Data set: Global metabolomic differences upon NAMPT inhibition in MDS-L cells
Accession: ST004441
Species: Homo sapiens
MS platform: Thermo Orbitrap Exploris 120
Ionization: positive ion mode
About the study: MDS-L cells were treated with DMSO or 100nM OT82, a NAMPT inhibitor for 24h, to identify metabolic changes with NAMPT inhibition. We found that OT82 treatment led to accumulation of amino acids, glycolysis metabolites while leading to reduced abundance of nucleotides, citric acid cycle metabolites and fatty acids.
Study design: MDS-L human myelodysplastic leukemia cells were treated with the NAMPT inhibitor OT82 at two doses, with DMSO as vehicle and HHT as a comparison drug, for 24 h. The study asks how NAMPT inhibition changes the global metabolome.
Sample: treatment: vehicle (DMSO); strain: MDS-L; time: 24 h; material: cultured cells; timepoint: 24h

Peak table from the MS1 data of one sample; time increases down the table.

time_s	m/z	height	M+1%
106	320.700	3.2e5	-
106	94.045	2.3e5	-
106	157.084	2.2e5	-
106	110.522	1.7e5	-
106	230.175	1.5e5	-
106	158.986	1.2e5	-
107	99.081	2.7e5	-
107	426.218	1.3e5	-
107	112.520	1.3e5	-
107	180.102	1.2e5	-
107	225.110	1.1e5	-
107	128.036	7.5e4	-
107	365.194	5.5e4	-
107	250.144	3.8e4	-
107	316.212	4.2e5	-
107	349.183	2.2e5	-
107	227.089	2.1e5	-
107	327.201	1.7e5	-
107	109.023	9.2e4	-
107	952.411	4.7e5	-
107	659.980	4.5e5	-
107	952.856	3.9e5	-
107	779.246	3.2e5	-
107	857.872	2.6e5	-
107	393.210	1.9e5	-
107	108.518	1.5e5	-
107	780.066	1.4e5	-
107	780.159	1.3e5	-
107	119.049	7.9e4	-
107	432.280	4.5e5	-
107	933.001	3.3e5	-
107	932.941	2.7e5	-
107	788.946	2.3e5	-
107	739.762	1.9e5	-
107	845.227	1.7e5	-
107	845.155	1.6e5	-
107	788.813	1.6e5	-
108	933.117	1.9e5	-
109	893.755	2.8e5	-
109	758.155	2.3e5	-
109	829.771	4.1e5	-
109	950.483	3.3e5	-
109	829.842	3.3e5	-
109	89.008	3.2e5	-
109	114.092	2.7e5	-
109	127.039	3.3e5	-
109	701.494	3.2e5	-
109	199.988	3.1e5	-
109	950.716	2.2e5	-
110	210.110	4.1e5	-
110	145.050	3.2e5	-
110	170.118	3.2e5	-
110	885.462	3.1e5	-
110	829.986	3.2e5	-
110	118.086	2.6e5	-
110	113.096	2.8e5	-
110	110.522	2.7e5	-
110	100.014	2.1e5	-
110	112.520	2.2e5	-
111	426.218	2.7e5	-
111	194.081	1.5e5	-
111	100.076	4.0e5	-
111	240.181	4.0e5	-
111	94.045	3.0e5	-
111	245.136	2.5e5	-
111	295.115	2.0e5	-
111	111.039	1.5e5	-
111	90.008	1.3e5	-
111	253.141	1.2e5	-
111	99.081	1.1e5	-
111	337.126	1.1e5	-
111	110.522	3.2e5	-
111	321.131	2.1e5	-
111	283.115	2.0e5	-
111	169.086	1.8e5	-
111	157.988	1.5e5	-
111	144.066	1.3e5	-
111	126.055	1.1e5	-
111	175.090	8.4e4	-
112	355.064	1.8e5	-
112	209.115	1.8e5	-
112	263.089	8.4e4	-
112	78.999	8.2e4	-
112	112.520	3.3e5	-
112	194.115	2.3e5	-
112	325.126	1.9e5	-
112	172.133	1.5e5	-
112	441.246	1.4e5	-
112	187.126	7.6e4	-
112	265.105	3.0e5	-
112	405.238	1.0e5	-
112	253.104	8.2e4	-
112	241.204	7.0e4	-
113	271.115	1.8e5	-
113	297.131	1.2e5	-
113	179.107	1.1e5	-
113	186.222	1.1e5	-
113	496.340	1.0e5	-
113	375.098	1.0e5	-
113	207.100	8.3e4	-
113	117.960	3.5e5	-
113	251.185	3.3e5	-
113	99.014	3.3e5	-
113	243.123	1.3e5	-
113	260.149	1.0e5	-
113	153.993	9.1e4	-
113	882.315	7.6e4	-
113	130.905	6.4e4	-
113	160.043	6.2e4	-
113	360.751	2.0e5	-
113	225.112	1.4e5	-
113	271.152	1.3e5	-
113	307.115	1.0e5	-
113	81.070	8.4e4	-
113	165.091	7.4e4	-
113	195.102	7.1e4	-
113	91.009	6.9e4	-
113	379.137	6.6e4	-
113	137.133	4.4e5	-
113	311.146	1.8e5	-
113	213.112	1.3e5	-
113	101.012	1.1e5	-
113	229.144	1.0e5	-
113	259.154	7.1e4	-
114	97.065	1.9e5	-
114	177.164	1.2e5	-
114	255.123	1.0e5	-
114	193.122	5.0e4	-
114	262.238	3.1e5	-
114	131.974	2.3e5	-
114	198.149	1.9e5	-
114	108.518	1.9e5	-
114	253.177	1.6e5	-
114	238.141	1.4e5	-
114	216.159	1.2e5	-
114	200.972	1.1e5	-
114	235.094	1.1e5	-
114	178.991	1.0e5	-
114	343.173	8.4e4	-
114	155.993	5.7e4	-
114	87.004	5.3e4	-
114	456.126	3.1e5	-
114	334.186	2.2e5	-
114	362.217	1.3e5	-
114	223.094	1.0e5	-
114	187.096	9.7e4	-
114	357.152	9.7e4	-
114	355.115	9.0e4	-
114	181.122	8.5e4	-
114	272.149	8.4e4	-
114	120.526	6.7e4	-
114	302.160	6.6e4	-
114	136.062	5.8e4	-
114	227.164	5.5e4	-
114	91.505	4.0e5	-
114	260.222	2.8e5	-
114	244.227	1.9e5	-
114	299.149	1.8e5	-
114	267.156	1.6e5	-
114	277.105	1.2e5	-
114	90.008	1.1e5	-
114	395.168	7.7e4	-
114	201.112	7.5e4	-
114	140.041	5.0e4	-
115	229.141	3.9e5	-
115	345.227	1.5e5	-
115	291.120	1.0e5	-
115	207.159	9.3e4	-
115	199.169	8.9e4	-
115	209.117	8.3e4	-
115	184.485	6.8e4	-
115	112.024	6.7e4	-
115	143.034	5.9e4	-
115	454.293	5.5e4	-
115	221.154	4.2e4	-
115	423.163	4.0e4	-
115	112.520	4.7e5	-
115	158.986	3.3e5	-
115	119.528	1.8e5	-
115	309.131	1.4e5	-
115	313.162	1.3e5	-
115	239.128	1.2e5	-
115	288.181	9.0e4	-
115	167.055	5.5e4	-
115	311.185	5.2e4	-
115	182.962	5.1e4	-
115	125.096	4.9e4	-
115	123.055	4.6e4	-
115	208.131	4.4e4	-
115	279.120	4.6e5	15
115	274.165	2.5e5	-
115	302.196	1.7e5	-
115	239.089	1.5e5	-
115	351.141	9.7e4	-
115	116.524	8.6e4	-
115	274.201	3.8e4	-
116	875.917	3.3e5	34
116	331.209	2.8e5	-
116	309.227	1.4e5	-
116	140.996	1.2e5	-
116	281.136	1.0e5	-
116	882.716	9.5e4	-
116	383.168	8.2e4	-
116	283.154	7.9e4	-
116	281.172	5.5e4	-
116	246.170	5.4e4	-
116	387.200	4.7e4	-
116	266.173	4.5e4	-
116	167.999	1.6e5	-
116	879.518	1.2e5	-
116	153.091	1.1e5	-
116	167.107	9.3e4	-
116	223.133	7.6e4	-
116	315.264	6.5e4	-
116	271.154	6.0e4	-
116	133.033	4.7e4	-
116	145.122	3.8e5	-
116	195.993	2.8e5	-
116	114.017	1.9e5	-
116	251.125	1.8e5	-
116	107.070	1.2e5	-
116	113.519	6.6e4	-
116	327.142	6.5e4	-
116	183.988	6.4e4	-
116	332.207	6.4e4	-
116	160.984	5.5e4	-
116	425.179	5.0e4	-
116	212.165	3.2e5	-
116	876.519	2.6e5	-
116	230.175	2.3e5	-
116	353.157	2.3e5	-
116	172.956	2.3e5	-
116	252.157	1.7e5	-
116	90.008	1.6e5	-
116	293.136	1.6e5	-
116	337.162	1.5e5	-
116	544.340	1.4e5	29
116	199.094	1.3e5	-
116	257.138	1.2e5	-
116	377.157	7.6e4	-
116	177.127	6.9e4	-
116	348.202	6.5e4	-
116	237.109	6.5e4	-
116	155.070	5.7e4	-
116	360.202	5.2e4	-
116	105.520	4.7e4	-
117	367.209	2.4e5	19
117	361.222	2.0e5	-
117	262.165	6.1e4	-
117	371.240	6.1e4	-
117	413.266	4.6e4	-
117	251.162	4.5e5	16
117	876.319	3.3e5	-
117	141.983	2.5e5	-
117	279.156	1.6e5	-
117	165.991	1.6e5	-
117	303.120	1.4e5	-
117	327.217	1.3e5	-
117	211.169	1.2e5	-
117	329.194	6.8e4	-
117	330.191	6.7e4	-
117	276.181	4.6e4	-
117	135.081	3.6e4	-
117	233.078	3.0e5	-
117	132.035	1.2e5	-
117	466.329	8.3e4	-
117	879.717	6.4e4	-
117	439.194	6.3e4	-
117	333.131	5.8e4	-
117	264.157	4.9e4	-
117	304.212	4.7e4	-
117	150.996	4.1e4	-
117	522.356	2.6e5	35
117	283.154	9.2e4	-
117	877.120	9.1e4	-
117	339.179	8.7e4	-
117	409.183	7.8e4	-
117	167.986	6.3e4	-
117	362.226	3.9e4	-
118	129.128	3.4e5	-
118	130.522	2.5e5	-
118	205.060	2.4e5	-
118	876.719	1.8e5	-
118	365.157	1.8e5	-
118	301.285	1.3e5	-
118	296.256	1.3e5	-
118	281.139	1.2e5	-
118	879.115	1.1e5	-
118	155.047	9.1e4	-
118	285.170	7.7e4	-
118	217.081	7.3e4	-
118	363.142	7.1e4	-
118	316.176	6.7e4	-
118	393.152	6.0e4	-
118	449.294	5.6e4	-
118	286.165	5.4e4	-
118	467.226	3.7e4	-
118	207.018	3.7e5	9
118	367.132	3.1e5	-
118	216.530	3.1e5	-
118	875.717	1.7e5	-
118	217.527	1.6e5	-
118	269.139	1.4e5	-
118	216.196	1.3e5	-
118	879.317	1.1e5	-
118	237.043	1.0e5	-
118	249.110	8.9e4	-
118	423.199	8.3e4	-
118	111.117	8.0e4	-
118	353.194	7.7e4	-
118	421.183	7.5e4	-
118	174.953	7.0e4	-
118	318.300	6.6e4	-
118	411.200	5.9e4	-
118	453.210	5.6e4	-
118	441.210	4.9e4	-
118	243.159	4.8e4	-
118	69.994	4.5e4	-
118	165.127	3.6e4	-
118	215.530	4.3e5	26
118	876.118	4.3e5	-
118	132.531	4.1e5	-
118	236.043	4.1e5	-
118	97.515	2.9e5	-
118	379.070	2.4e5	23
118	200.164	2.0e5	-
118	307.151	1.7e5	-
118	325.162	1.6e5	-
118	705.591	1.6e5	-
118	120.026	1.5e5	-
118	383.204	1.5e5	-
118	480.309	1.4e5	-
118	305.136	1.3e5	-
118	701.560	1.0e5	-
118	285.290	7.8e4	-
118	318.191	7.4e4	-
118	391.173	7.4e4	-
118	347.147	6.9e4	-
118	298.016	6.8e4	-
118	437.029	6.5e4	-
118	348.238	5.9e4	-
118	87.004	5.8e4	-
118	188.979	5.8e4	-
118	325.201	5.6e4	-
118	415.233	5.3e4	-
118	139.112	3.7e4	-
119	119.014	3.2e5	-
119	362.218	2.6e5	16
119	295.151	2.4e5	-
119	222.146	2.3e5	-
119	323.146	1.8e5	-
119	90.008	1.7e5	-
119	184.001	1.1e5	-
119	369.189	8.7e4	-
119	346.222	8.5e4	-
119	287.183	7.6e4	-
119	320.207	7.1e4	-
119	393.330	7.1e4	-
119	313.090	6.6e4	-
119	388.233	6.3e4	-
119	114.037	5.9e4	-
119	113.096	5.4e4	-
119	419.168	5.0e4	-
119	99.014	3.0e5	-
119	385.183	1.5e5	-
119	389.251	1.4e5	-
119	87.081	1.3e5	-
119	319.152	8.7e4	-
119	455.226	8.0e4	-
119	207.124	7.9e4	-
119	358.222	7.0e4	-
119	328.212	7.0e4	-
119	318.228	7.0e4	-
119	494.324	6.9e4	-
119	407.168	6.9e4	-
119	121.023	6.6e4	-
119	143.107	6.5e4	-
119	237.149	6.3e4	-
119	225.149	6.0e4	-
119	185.997	5.1e4	-
119	327.180	1.6e5	-
119	379.173	1.4e5	-
119	351.178	1.3e5	-
119	135.081	9.7e4	-
119	383.147	8.3e4	-
119	300.181	7.4e4	-
119	221.115	7.0e4	-
119	344.207	6.6e4	-
119	198.185	6.0e4	-
119	361.162	5.6e4	-
119	371.205	3.7e4	-
119	387.274	2.8e5	22
119	405.285	1.7e5	-
119	390.248	1.5e5	-
119	349.162	1.2e5	-
119	200.237	1.0e5	-
119	253.144	9.5e4	-
119	141.091	7.7e4	-
119	133.530	6.6e4	-
119	239.128	6.3e4	-
